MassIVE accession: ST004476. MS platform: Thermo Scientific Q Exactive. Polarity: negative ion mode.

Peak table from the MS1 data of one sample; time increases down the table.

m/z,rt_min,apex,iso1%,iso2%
833.982,17.17,4.7e5,-,-
292.003,17.17,4.5e5,-,-
863.004,17.17,4.3e5,-,-
673.027,17.17,4.0e5,-,-
796.958,17.17,3.5e5,-,-
587.977,17.17,3.1e5,-,-
881.970,17.17,1.4e5,-,-
621.007,17.17,1.2e5,-,-
308.031,17.17,5.0e5,-,-
636.492,17.17,4.8e5,-,-
920.044,17.17,4.7e5,-,-
968.468,17.17,4.2e5,-,-
939.445,17.17,2.5e5,-,-
933.028,17.17,2.0e5,-,-
712.961,17.17,1.5e5,-,-
327.999,17.17,1.3e5,-,-
535.481,17.17,1.2e5,-,-
576.484,17.18,3.9e5,-,-
770.976,17.18,3.5e5,-,-
897.500,17.18,3.5e5,-,-
469.360,17.18,3.5e5,-,-
706.484,17.18,3.0e5,-,-
447.967,17.18,3.0e5,-,-
563.471,17.18,1.0e5,-,-
799.045,17.18,4.6e5,-,-
694.005,17.18,4.2e5,-,-
587.964,17.18,3.5e5,-,-
595.991,17.18,2.9e5,-,-
817.008,17.18,2.8e5,-,-
374.005,17.18,2.7e5,-,-
776.008,17.18,2.3e5,-,-
648.474,17.18,1.5e5,-,-
501.005,17.18,1.3e5,-,-
239.997,17.18,1.2e5,-,-
644.973,17.19,4.3e5,-,-
729.975,17.19,4.2e5,-,-
804.956,17.19,3.2e5,-,-
583.481,17.19,1.8e5,-,-
662.011,17.19,1.6e5,-,-
763.959,17.19,4.8e5,-,-
